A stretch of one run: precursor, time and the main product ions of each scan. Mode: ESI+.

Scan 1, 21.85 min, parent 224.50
"Mass","norm. int."
"205.161","999"
"149.024","810"
"163.149","395"
"220.180","333"
"93.070","332"
"95.085","243"
"121.102","243"
"91.054","239"
"219.173","233"
"81.070","221"

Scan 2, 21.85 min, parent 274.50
"Mass","norm. int."
"149.024","999"
"150.027","109"
"263.238","83"
"81.069","78"
"95.084","71"
"205.086","63"
"270.277","59"
"67.053","50"
"256.303","46"
"121.029","45"

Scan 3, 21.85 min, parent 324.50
"Mass","norm. int."
"313.275","999"
"239.237","336"
"314.279","326"
"312.363","114"
"257.246","90"
"57.069","88"
"240.241","87"
"71.085","69"
"95.085","65"
"315.282","54"

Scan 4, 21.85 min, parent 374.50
"Mass","norm. int."
"353.267","999"
"149.022","311"
"354.270","271"
"369.242","219"
"363.299","117"
"361.294","106"
"357.158","99"
"355.277","99"
"371.250","79"
"129.051","78"

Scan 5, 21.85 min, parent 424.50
"Mass","norm. int."
"405.341","999"
"387.328","934"
"403.351","729"
"417.369","633"
"421.337","503"
"401.342","500"
"419.352","398"
"413.341","394"
"411.327","372"
"385.315","360"

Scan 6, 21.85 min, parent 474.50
"Mass","norm. int."
"417.373","999"
"395.353","699"
"431.354","603"
"463.345","560"
"449.363","555"
"467.372","435"
"377.342","423"
"419.355","408"
"455.370","375"
"433.368","373"

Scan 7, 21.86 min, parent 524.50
"Mass","norm. int."
"509.380","999"
"501.396","980"
"503.410","959"
"505.332","950"
"281.250","894"
"519.405","865"
"521.421","799"
"507.352","763"
"517.387","641"
"515.373","552"

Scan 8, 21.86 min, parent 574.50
"Mass","norm. int."
"561.412","999"
"559.388","996"
"551.371","790"
"557.363","727"
"550.627","514"
"560.392","463"
"552.376","373"
"562.417","357"
"521.422","343"
"553.381","320"

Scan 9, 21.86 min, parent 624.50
"Mass","norm. int."
"605.427","999"
"621.415","940"
"601.398","931"
"603.411","772"
"615.453","772"
"607.448","750"
"609.453","699"
"617.448","680"
"279.231","656"
"611.424","581"

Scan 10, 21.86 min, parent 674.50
"Mass","norm. int."
"651.460","999"
"663.442","873"
"664.449","500"
"661.417","488"
"665.446","441"
"184.073","437"
"652.465","433"
"653.461","368"
"659.400","350"
"650.449","332"

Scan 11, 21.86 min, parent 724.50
"Mass","norm. int."
"184.074","999"
"701.561","615"
"702.559","354"
"703.573","332"
"707.500","205"
"716.550","179"
"704.571","157"
"701.402","135"
"708.506","131"
"717.551","129"

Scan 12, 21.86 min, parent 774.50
"Mass","norm. int."
"767.543","999"
"768.541","704"
"184.073","521"
"756.549","357"
"753.503","329"
"708.471","307"
"760.568","297"
"769.543","285"
"751.574","275"
"758.566","240"

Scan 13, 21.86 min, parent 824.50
"Mass","norm. int."
"818.505","999"
"804.575","667"
"819.516","623"
"806.562","578"
"815.562","565"
"805.552","512"
"811.509","511"
"802.536","370"
"803.550","369"
"807.544","350"

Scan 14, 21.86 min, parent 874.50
"Mass","norm. int."
"603.532","999"
"576.506","592"
"599.500","591"
"575.499","536"
"604.536","494"
"601.522","487"
"855.573","486"
"874.506","465"
"857.523","427"
"853.558","338"

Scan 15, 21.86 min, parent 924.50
"Mass","norm. int."
"901.518","999"
"902.534","597"
"627.533","577"
"910.569","512"
"909.553","479"
"924.509","362"
"625.520","341"
"911.456","310"
"628.536","296"
"921.512","269"

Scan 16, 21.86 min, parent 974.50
"Mass","norm. int."
"963.478","999"
"964.494","557"
"961.468","423"
"505.331","396"
"954.637","386"
"507.335","384"
"959.617","361"
"493.333","335"
"965.496","319"
"509.376","309"

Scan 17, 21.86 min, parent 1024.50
"Mass","norm. int."
"577.385","999"
"575.367","963"
"557.364","775"
"561.407","751"
"535.397","716"
"559.391","645"
"551.374","584"
"521.410","513"
"541.389","408"
"507.355","383"

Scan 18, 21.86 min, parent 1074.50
"Mass","norm. int."
"1067.641","999"
"1071.734","927"
"1069.675","740"
"1058.654","704"
"1051.526","650"
"1055.569","649"
"573.350","631"
"1070.619","553"
"1069.470","534"
"1068.663","517"

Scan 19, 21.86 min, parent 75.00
"Mass","norm. int."
"59.049","999"
"53.001","155"
"60.046","149"
"69.044","142"
"53.037","86"
"55.053","71"
"65.037","70"
"61.027","55"
"67.052","48"
"70.065","45"

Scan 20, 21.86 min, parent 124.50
"Mass","norm. int."
"118.087","999"
"59.049","955"
"65.038","506"
"58.065","432"
"122.094","410"
"73.066","408"
"108.082","400"
"121.029","303"
"91.052","242"
"79.053","241"

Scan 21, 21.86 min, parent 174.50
"Mass","norm. int."
"158.155","999"
"149.024","383"
"107.086","208"
"79.054","207"
"158.097","199"
"102.092","163"
"91.055","155"
"170.099","147"
"149.097","144"
"159.157","141"

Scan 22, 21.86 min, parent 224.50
"Mass","norm. int."
"149.023","999"
"205.159","979"
"163.148","434"
"93.070","390"
"67.055","307"
"81.070","297"
"220.183","285"
"95.087","268"
"135.079","244"
"91.055","242"

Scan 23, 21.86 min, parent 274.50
"Mass","norm. int."
"149.023","999"
"150.026","109"
"263.236","91"
"95.086","83"
"81.070","80"
"245.224","72"
"270.277","69"
"256.300","64"
"205.087","61"
"67.054","60"

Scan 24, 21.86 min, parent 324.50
"Mass","norm. int."
"313.273","999"
"239.237","376"
"314.277","316"
"312.362","220"
"57.069","94"
"240.240","93"
"257.247","87"
"71.084","78"
"95.084","69"
"315.275","61"

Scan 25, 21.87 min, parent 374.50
"Mass","norm. int."
"353.267","999"
"369.239","322"
"149.024","250"
"354.271","243"
"357.162","105"
"363.312","102"
"355.068","95"
"355.273","92"
"368.386","75"
"361.313","64"

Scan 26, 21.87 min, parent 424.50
"Mass","norm. int."
"405.342","999"
"387.327","821"
"403.349","610"
"417.372","558"
"199.171","436"
"419.344","410"
"401.340","369"
"413.345","369"
"421.336","358"
"411.327","349"

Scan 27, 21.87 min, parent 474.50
"Mass","norm. int."
"417.373","999"
"395.353","668"
"431.357","597"
"449.364","525"
"463.348","483"
"419.358","427"
"377.343","418"
"455.375","407"
"465.358","353"
"435.383","353"

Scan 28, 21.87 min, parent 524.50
"Mass","norm. int."
"501.394","999"
"505.330","960"
"503.408","930"
"521.420","900"
"509.376","884"
"519.401","842"
"507.351","756"
"517.386","666"
"281.249","586"
"515.372","534"

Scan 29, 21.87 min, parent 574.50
"Mass","norm. int."
"561.413","999"
"551.375","926"
"559.391","899"
"557.368","719"
"550.631","426"
"562.420","406"
"560.397","375"
"552.378","333"
"553.385","290"
"521.422","254"

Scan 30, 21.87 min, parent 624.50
"Mass","norm. int."
"621.421","999"
"619.405","964"
"605.431","950"
"603.402","897"
"607.446","870"
"615.456","806"
"609.461","684"
"601.390","600"
"617.384","526"
"611.426","512"

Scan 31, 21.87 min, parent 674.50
"Mass","norm. int."
"651.456","999"
"663.439","990"
"664.445","513"
"661.413","502"
"652.463","495"
"659.409","490"
"665.433","470"
"184.073","466"
"650.446","412"
"653.456","374"

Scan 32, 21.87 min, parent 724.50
"Mass","norm. int."
"184.072","999"
"701.556","708"
"702.559","370"
"703.568","338"
"707.498","250"
"716.552","148"
"704.572","144"
"701.404","117"
"708.496","115"
"705.487","110"

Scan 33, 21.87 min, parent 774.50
"Mass","norm. int."
"767.543","999"
"184.074","537"
"768.547","487"
"756.550","471"
"751.573","365"
"769.547","338"
"760.572","319"
"761.576","291"
"755.548","272"
"757.539","257"

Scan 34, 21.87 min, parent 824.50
"Mass","norm. int."
"818.509","999"
"819.523","803"
"805.584","687"
"575.499","655"
"803.508","628"
"811.529","540"
"801.559","518"
"804.591","511"
"806.569","462"
"814.548","458"

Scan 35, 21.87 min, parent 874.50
"Mass","norm. int."
"874.496","999"
"603.537","924"
"599.506","866"
"575.500","865"
"857.524","820"
"853.544","762"
"601.517","726"
"861.559","624"
"855.564","616"
"854.574","568"

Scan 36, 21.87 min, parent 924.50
"Mass","norm. int."
"901.512","999"
"911.443","497"
"903.516","485"
"627.531","454"
"902.522","403"
"909.550","378"
"910.555","369"
"913.447","258"
"914.604","244"
"625.518","232"

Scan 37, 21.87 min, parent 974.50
"Mass","norm. int."
"963.480","999"
"958.675","573"
"493.327","548"
"965.499","544"
"505.331","514"
"955.632","508"
"954.618","428"
"531.277","404"
"956.663","399"
"967.643","388"

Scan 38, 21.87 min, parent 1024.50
"Mass","norm. int."
"1003.701","999"
"557.349","991"
"1020.646","921"
"1017.648","862"
"561.413","853"
"577.381","840"
"1011.474","836"
"1010.626","833"
"1007.594","778"
"569.285","770"

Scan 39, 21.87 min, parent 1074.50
"Mass","norm. int."
"1067.651","999"
"1069.673","611"
"1052.704","594"
"575.361","478"
"1063.727","470"
"615.342","443"
"1056.668","440"
"1066.725","417"
"1068.707","415"
"1051.539","413"

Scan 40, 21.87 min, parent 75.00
"Mass","norm. int."
"59.048","999"
"53.003","218"
"60.046","203"
"69.043","183"
"61.032","117"
"56.047","51"
"70.065","50"
"68.047","47"
"70.042","45"
"53.037","42"

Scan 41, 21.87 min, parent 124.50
"Mass","norm. int."
"118.087","999"
"59.050","962"
"65.038","758"
"121.029","520"
"122.097","517"
"58.065","474"
"77.040","377"
"91.055","349"
"93.059","342"
"55.054","325"

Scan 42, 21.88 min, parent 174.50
"Mass","norm. int."
"158.155","999"
"149.024","345"
"107.087","230"
"79.055","156"
"102.092","153"
"163.127","146"
"105.071","144"
"93.069","143"
"149.098","126"
"153.134","119"

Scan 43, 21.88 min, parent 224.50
"Mass","norm. int."
"205.158","999"
"149.023","619"
"163.148","348"
"133.100","237"
"93.070","237"
"121.100","235"
"119.083","213"
"79.055","212"
"67.054","207"
"81.070","205"

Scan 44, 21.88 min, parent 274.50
"Mass","norm. int."
"149.022","999"
"150.025","93"
"270.276","83"
"95.084","79"
"81.068","75"
"263.236","75"
"205.084","60"
"67.053","54"
"57.069","51"
"135.114","50"

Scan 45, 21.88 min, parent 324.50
"Mass","norm. int."
"313.274","999"
"314.278","377"
"239.237","333"
"312.361","196"
"57.070","103"
"257.245","102"
"95.085","101"
"71.085","100"
"240.241","77"
"123.116","60"

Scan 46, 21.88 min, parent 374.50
"Mass","norm. int."
"353.265","999"
"149.023","343"
"369.240","285"
"354.272","273"
"357.160","159"
"363.314","151"
"355.071","122"
"361.304","120"
"368.317","113"
"359.288","98"

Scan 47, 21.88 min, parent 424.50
"Mass","norm. int."
"405.338","999"
"387.325","952"
"417.362","689"
"403.345","682"
"421.331","493"
"411.325","470"
"401.338","445"
"415.351","439"
"199.167","436"
"406.336","384"

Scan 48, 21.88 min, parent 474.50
"Mass","norm. int."
"417.369","999"
"395.350","698"
"431.353","579"
"463.343","519"
"377.339","495"
"449.360","454"
"455.368","447"
"419.351","406"
"465.358","391"
"433.366","377"

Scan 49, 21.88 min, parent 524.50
"Mass","norm. int."
"501.393","999"
"521.419","985"
"505.330","975"
"503.406","932"
"519.399","870"
"509.375","869"
"507.346","850"
"517.386","661"
"281.248","654"
"515.375","502"

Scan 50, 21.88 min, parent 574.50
"Mass","norm. int."
"561.407","999"
"559.385","832"
"551.367","592"
"557.361","565"
"550.626","527"
"562.412","372"
"560.389","343"
"552.371","300"
"551.629","259"
"521.417","252"

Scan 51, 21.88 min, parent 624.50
"Mass","norm. int."
"621.415","999"
"617.416","874"
"605.434","861"
"603.410","854"
"607.451","799"
"619.402","787"
"615.460","776"
"601.391","699"
"609.465","603"
"604.414","557"

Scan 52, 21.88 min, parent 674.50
"Mass","norm. int."
"651.453","999"
"663.442","976"
"652.461","544"
"664.443","503"
"665.440","446"
"650.446","429"
"184.074","426"
"653.444","391"
"661.427","384"
"672.521","340"

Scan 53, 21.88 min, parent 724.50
"Mass","norm. int."
"184.072","999"
"701.555","696"
"703.567","371"
"702.561","340"
"707.494","194"
"716.543","180"
"701.399","155"
"704.568","136"
"717.560","117"
"721.492","114"

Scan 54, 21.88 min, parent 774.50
"Mass","norm. int."
"767.541","999"
"184.072","774"
"768.538","602"
"757.538","453"
"754.527","404"
"756.547","374"
"760.563","373"
"769.540","310"
"771.537","300"
"755.539","271"

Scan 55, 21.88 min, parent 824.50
"Mass","norm. int."
"818.512","999"
"804.579","680"
"819.516","549"
"806.557","516"
"805.581","470"
"811.521","449"
"803.547","428"
"820.530","412"
"814.557","360"
"815.553","340"

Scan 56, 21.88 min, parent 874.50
"Mass","norm. int."
"575.502","999"
"603.528","862"
"874.498","560"
"857.516","523"
"599.502","521"
"601.520","496"
"859.533","431"
"860.539","370"
"871.568","363"
"863.547","363"

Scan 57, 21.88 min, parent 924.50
"Mass","norm. int."
"901.523","999"
"627.535","762"
"902.525","584"
"910.580","512"
"628.532","425"
"924.507","412"
"911.441","392"
"909.552","387"
"919.479","345"
"903.541","338"

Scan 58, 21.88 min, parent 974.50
"Mass","norm. int."
"963.474","999"
"954.641","827"
"545.254","757"
"515.311","733"
"955.609","710"
"957.580","698"
"971.620","683"
"969.574","672"
"505.325","632"
"523.244","599"

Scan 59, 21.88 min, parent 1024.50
"Mass","norm. int."
"557.357","999"
"577.383","953"
"1003.674","931"
"1011.599","799"
"561.411","762"
"1007.621","679"
"573.357","626"
"1019.667","579"
"1002.683","510"
"1005.494","509"

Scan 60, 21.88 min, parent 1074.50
"Mass","norm. int."
"1067.645","999"
"1068.660","906"
"615.343","794"
"1066.699","743"
"577.388","718"
"1051.719","716"
"1057.680","692"
"613.321","686"
"559.407","652"
"1063.766","648"

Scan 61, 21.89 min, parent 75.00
"Mass","norm. int."
"59.050","999"
"60.046","155"
"69.045","142"
"61.029","118"
"53.003","111"
"53.039","62"
"61.043","43"
"65.038","42"
"70.067","41"

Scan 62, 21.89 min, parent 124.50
"Mass","norm. int."
"59.050","999"
"118.086","740"
"58.066","532"
"65.039","485"
"122.098","437"
"107.075","381"
"73.065","346"
"91.054","346"
"121.027","326"
"108.080","320"

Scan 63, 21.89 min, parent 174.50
"Mass","norm. int."
"158.155","999"
"149.025","244"
"107.086","209"
"79.055","200"
"149.097","186"
"102.091","149"
"135.117","148"
"57.071","128"
"163.134","115"
"91.053","115"

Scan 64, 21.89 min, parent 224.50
"Mass","norm. int."
"205.157","999"
"149.022","796"
"220.179","340"
"121.098","304"
"93.069","291"
"163.146","282"
"107.084","279"
"207.172","258"
"67.053","246"
"145.097","230"

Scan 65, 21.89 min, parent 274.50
"Mass","norm. int."
"149.023","999"
"150.026","93"
"81.069","88"
"263.235","88"
"67.053","86"
"95.084","83"
"270.276","81"
"245.224","75"
"205.085","66"
"256.300","64"

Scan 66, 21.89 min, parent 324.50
"Mass","norm. int."
"313.274","999"
"314.279","412"
"239.238","370"
"312.364","239"
"240.241","88"
"257.246","83"
"57.069","69"
"95.086","65"
"71.085","53"
"109.101","51"

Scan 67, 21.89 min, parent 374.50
"Mass","norm. int."
"353.267","999"
"149.024","383"
"354.271","279"
"369.240","235"
"357.244","183"
"357.159","155"
"355.260","140"
"361.299","118"
"355.073","117"
"365.294","111"

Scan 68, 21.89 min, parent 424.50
"Mass","norm. int."
"405.335","999"
"387.322","963"
"417.352","699"
"403.341","617"
"421.328","470"
"419.347","469"
"401.335","433"
"199.168","433"
"413.339","388"
"415.344","374"

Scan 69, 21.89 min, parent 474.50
"Mass","norm. int."
"417.370","999"
"395.349","794"
"431.353","577"
"449.361","569"
"377.341","545"
"463.347","489"
"419.354","474"
"455.370","461"
"433.364","414"
"467.370","377"

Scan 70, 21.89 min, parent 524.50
"Mass","norm. int."
"505.327","999"
"521.416","956"
"503.404","937"
"501.392","923"
"519.399","774"
"507.345","674"
"517.383","639"
"509.371","629"
"281.246","592"
"515.368","509"

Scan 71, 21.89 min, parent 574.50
"Mass","norm. int."
"561.411","999"
"559.389","848"
"550.627","626"
"551.370","624"
"557.365","600"
"562.416","384"
"521.419","374"
"560.392","326"
"552.376","283"
"519.403","257"

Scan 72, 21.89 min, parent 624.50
"Mass","norm. int."
"621.415","999"
"603.409","921"
"619.402","873"
"605.428","835"
"615.457","735"
"617.417","692"
"601.386","689"
"607.444","651"
"613.437","514"
"609.462","509"

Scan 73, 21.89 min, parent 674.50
"Mass","norm. int."
"651.453","999"
"663.440","788"
"661.426","504"
"652.466","426"
"665.435","387"
"659.400","362"
"184.072","353"
"664.441","352"
"650.443","322"
"653.458","310"

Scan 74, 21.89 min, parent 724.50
"Mass","norm. int."
"184.072","999"
"701.561","665"
"703.573","385"
"702.564","327"
"704.571","196"
"716.545","190"
"701.414","175"
"707.497","172"
"715.485","151"
"719.499","134"

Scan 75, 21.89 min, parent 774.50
"Mass","norm. int."
"767.546","999"
"184.073","626"
"768.557","559"
"756.552","447"
"760.578","420"
"751.574","391"
"757.541","367"
"769.553","264"
"770.511","254"
"761.583","251"

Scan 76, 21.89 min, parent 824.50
"Mass","norm. int."
"818.510","999"
"819.512","750"
"805.550","557"
"806.562","496"
"804.589","489"
"803.532","450"
"811.526","430"
"817.553","399"
"813.520","397"
"822.561","395"

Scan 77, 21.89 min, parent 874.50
"Mass","norm. int."
"874.493","999"
"603.531","932"
"857.511","902"
"853.574","795"
"575.503","794"
"599.505","710"
"871.570","610"
"855.564","568"
"858.516","547"
"867.572","539"

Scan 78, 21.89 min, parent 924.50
"Mass","norm. int."
"901.510","999"
"909.536","554"
"902.529","452"
"627.534","380"
"903.511","359"
"921.475","323"
"910.561","321"
"911.446","309"
"907.519","233"
"628.535","223"

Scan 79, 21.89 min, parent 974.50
"Mass","norm. int."
"963.489","999"
"958.642","595"
"960.614","429"
"489.357","405"
"961.456","391"
"545.241","376"
"969.644","372"
"547.326","352"
"964.666","331"
"507.277","320"

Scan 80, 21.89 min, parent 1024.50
"Mass","norm. int."
"1022.741","999"
"561.417","944"
"577.386","923"
"1001.666","853"
"573.353","823"
"1019.608","664"
"558.373","635"
"535.398","610"
"578.393","607"
"557.360","593"

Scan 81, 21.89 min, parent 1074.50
"Mass","norm. int."
"615.343","999"
"1069.666","928"
"1053.595","702"
"1061.653","640"
"1067.641","573"
"1068.674","523"
"1066.749","487"
"599.377","479"
"561.410","477"
"577.379","472"

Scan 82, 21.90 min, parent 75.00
"Mass","norm. int."
"59.051","999"
"53.003","231"
"60.045","216"
"69.045","175"
"53.040","166"
"73.063","90"
"72.080","68"
"65.039","65"
"61.042","57"
"61.030","54"

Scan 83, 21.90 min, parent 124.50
"Mass","norm. int."
"118.086","999"
"59.050","727"
"65.038","485"
"73.065","356"
"122.095","316"
"91.053","295"
"93.056","285"
"108.081","278"
"58.066","260"
"79.053","230"

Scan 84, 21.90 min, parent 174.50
"Mass","norm. int."
"158.152","999"
"149.020","311"
"107.084","166"
"105.070","155"
"159.157","135"
"158.094","126"
"102.090","117"
"93.063","111"
"79.054","103"
"73.064","99"

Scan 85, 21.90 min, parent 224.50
"Mass","norm. int."
"205.159","999"
"149.023","727"
"93.070","447"
"163.148","385"
"220.184","277"
"207.175","275"
"107.087","241"
"145.100","232"
"149.095","230"
"67.054","212"

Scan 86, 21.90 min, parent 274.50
"Mass","norm. int."
"149.023","999"
"150.027","120"
"270.279","109"
"263.237","87"
"81.070","73"
"256.299","69"
"95.086","62"
"205.086","62"
"57.070","55"
"245.226","48"

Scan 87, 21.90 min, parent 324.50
"Mass","norm. int."
"313.275","999"
"314.279","296"
"239.238","269"
"312.364","84"
"57.070","81"
"71.085","69"
"315.263","68"
"95.086","67"
"240.243","60"
"257.247","58"

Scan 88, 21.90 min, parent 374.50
"Mass","norm. int."
"353.266","999"
"149.024","552"
"361.295","275"
"354.271","257"
"369.240","240"
"277.147","201"
"357.280","161"
"129.053","135"
"363.314","134"
"359.268","133"

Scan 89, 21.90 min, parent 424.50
"Mass","norm. int."
"405.338","999"
"387.325","906"
"403.336","648"
"417.365","646"
"199.167","496"
"421.337","456"
"419.345","450"
"401.339","380"
"406.335","371"
"413.338","360"

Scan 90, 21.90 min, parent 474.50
"Mass","norm. int."
"417.371","999"
"395.351","804"
"377.340","629"
"431.353","614"
"463.348","573"
"449.361","545"
"223.169","462"
"433.365","447"
"419.352","439"
"447.347","439"

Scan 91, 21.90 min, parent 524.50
"Mass","norm. int."
"503.402","999"
"521.418","973"
"501.390","960"
"505.326","851"
"519.398","771"
"507.344","694"
"517.383","670"
"509.371","637"
"515.368","540"
"522.421","464"

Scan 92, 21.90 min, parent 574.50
"Mass","norm. int."
"561.411","999"
"559.388","812"
"557.366","600"
"551.373","593"
"550.628","516"
"562.417","360"
"521.421","325"
"560.392","313"
"552.378","280"
"553.386","270"

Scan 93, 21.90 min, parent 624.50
"Mass","norm. int."
"605.429","999"
"621.412","969"
"603.405","904"
"617.413","866"
"601.385","815"
"607.445","766"
"615.458","720"
"619.401","712"
"613.438","574"
"609.455","559"

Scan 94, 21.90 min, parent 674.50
"Mass","norm. int."
"651.457","999"
"663.441","947"
"652.460","502"
"661.412","491"
"665.441","462"
"184.072","431"
"664.445","421"
"653.446","418"
"650.448","399"
"659.403","317"

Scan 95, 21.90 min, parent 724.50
"Mass","norm. int."
"184.073","999"
"701.561","655"
"702.563","404"
"703.578","344"
"704.578","176"
"709.465","168"
"716.556","154"
"701.412","145"
"707.494","136"
"721.501","133"

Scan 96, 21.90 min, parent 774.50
"Mass","norm. int."
"767.546","999"
"184.073","634"
"768.545","570"
"756.558","491"
"757.532","389"
"760.572","370"
"751.565","367"
"769.551","342"
"761.569","332"
"755.526","313"

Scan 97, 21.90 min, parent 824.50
"Mass","norm. int."
"818.504","999"
"805.571","962"
"806.571","759"
"819.513","737"
"811.502","635"
"814.565","581"
"803.550","575"
"813.534","556"
"815.554","547"
"804.603","542"

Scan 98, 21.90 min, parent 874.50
"Mass","norm. int."
"603.538","999"
"575.504","988"
"874.499","869"
"599.502","812"
"857.510","805"
"853.549","792"
"859.537","647"
"861.544","627"
"869.547","536"
"601.515","535"

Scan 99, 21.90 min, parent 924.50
"Mass","norm. int."
"901.515","999"
"627.532","526"
"911.448","516"
"909.531","502"
"902.522","432"
"907.514","325"
"910.552","295"
"903.548","283"
"913.443","264"
"921.499","260"

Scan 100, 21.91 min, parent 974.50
"Mass","norm. int."
"963.475","999"
"507.290","730"
"964.481","609"
"523.267","593"
"953.611","559"
"505.334","507"
"956.628","468"
"524.261","458"
"954.630","446"
"545.247","441"

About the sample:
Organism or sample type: Homo sapiens
Mass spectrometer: TripleTOF 5600+
Run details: clinical group: NASH with hepatocellular carcinoma; material: serum; method: SWATH positive mode
Data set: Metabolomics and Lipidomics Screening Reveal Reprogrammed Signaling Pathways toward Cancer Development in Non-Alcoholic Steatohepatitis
